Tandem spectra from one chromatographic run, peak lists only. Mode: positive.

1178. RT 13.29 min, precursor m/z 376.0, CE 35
307.9 100

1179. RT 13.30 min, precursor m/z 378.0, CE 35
310.0 100

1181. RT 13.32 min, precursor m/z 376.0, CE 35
308.0 100

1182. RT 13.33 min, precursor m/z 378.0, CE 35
310.0 100

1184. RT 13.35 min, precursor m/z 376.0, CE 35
308.0 100

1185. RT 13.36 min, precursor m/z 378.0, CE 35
310.0 100

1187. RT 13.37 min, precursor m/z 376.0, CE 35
308.0 100

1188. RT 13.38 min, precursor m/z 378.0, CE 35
310.0 100

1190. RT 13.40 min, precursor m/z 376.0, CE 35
308.0 100

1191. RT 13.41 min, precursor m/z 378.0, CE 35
310.0 100

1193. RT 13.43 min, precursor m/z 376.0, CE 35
308.0 100

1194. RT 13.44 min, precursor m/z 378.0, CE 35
310.0 100

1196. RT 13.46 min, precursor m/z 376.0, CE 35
308.0 100

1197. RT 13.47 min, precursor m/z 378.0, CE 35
310.0 100

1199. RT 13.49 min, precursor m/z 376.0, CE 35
308.0 100

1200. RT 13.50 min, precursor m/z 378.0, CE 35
310.0 100

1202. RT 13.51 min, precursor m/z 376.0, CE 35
307.9 100

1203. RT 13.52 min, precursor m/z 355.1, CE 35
185.0 100
193.0 6

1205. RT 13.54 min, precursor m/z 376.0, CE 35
308.0 100

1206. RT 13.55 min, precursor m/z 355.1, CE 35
185.0 100
193.1 6
337.2 2

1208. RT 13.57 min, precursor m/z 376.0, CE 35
307.9 100

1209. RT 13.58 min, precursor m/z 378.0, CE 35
310.0 100

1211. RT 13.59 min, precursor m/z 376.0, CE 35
308.0 100

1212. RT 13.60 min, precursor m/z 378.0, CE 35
310.0 100

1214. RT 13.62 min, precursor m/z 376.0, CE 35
308.0 100

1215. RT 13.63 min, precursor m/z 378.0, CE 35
310.0 100

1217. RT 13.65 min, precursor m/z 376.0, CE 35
308.0 100

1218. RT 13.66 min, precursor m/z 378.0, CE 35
310.0 100

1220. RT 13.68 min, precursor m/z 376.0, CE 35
308.0 100

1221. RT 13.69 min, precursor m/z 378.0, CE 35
309.9 100

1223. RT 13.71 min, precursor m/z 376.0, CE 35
308.0 100

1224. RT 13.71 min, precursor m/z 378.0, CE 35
310.0 100

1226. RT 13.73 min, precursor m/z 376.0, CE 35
308.0 100

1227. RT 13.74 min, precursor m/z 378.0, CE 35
310.0 100

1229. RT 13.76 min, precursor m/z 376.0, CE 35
308.0 100

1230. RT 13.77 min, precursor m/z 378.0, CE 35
310.0 100

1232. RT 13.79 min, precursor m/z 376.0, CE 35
308.0 100

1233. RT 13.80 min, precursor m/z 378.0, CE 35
310.0 100

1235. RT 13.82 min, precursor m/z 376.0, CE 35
308.0 100

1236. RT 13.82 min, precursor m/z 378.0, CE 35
310.0 100

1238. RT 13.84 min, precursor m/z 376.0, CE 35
308.0 100

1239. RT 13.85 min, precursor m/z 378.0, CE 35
310.0 100

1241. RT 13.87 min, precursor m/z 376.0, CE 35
307.9 100

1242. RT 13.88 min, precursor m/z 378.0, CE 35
310.0 100

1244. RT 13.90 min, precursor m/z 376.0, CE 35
308.0 100

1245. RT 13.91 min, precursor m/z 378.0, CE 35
310.0 100

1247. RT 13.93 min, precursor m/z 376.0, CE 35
308.0 100

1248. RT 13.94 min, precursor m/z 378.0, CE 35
310.0 100

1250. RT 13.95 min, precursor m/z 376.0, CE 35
308.0 100

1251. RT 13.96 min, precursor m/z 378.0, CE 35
310.0 100

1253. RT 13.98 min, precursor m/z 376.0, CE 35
308.0 100

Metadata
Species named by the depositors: Hevea brasiliensis
Acquired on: LTQ-FT (Thermo Fisher Scientific)
Sample: organism: Hevea brasiliensis; tissue: leaf; isolate: KDRI2022_MSR1_SSP002
Project: Hevea brasiliensis leaf metabolite analysis
Repository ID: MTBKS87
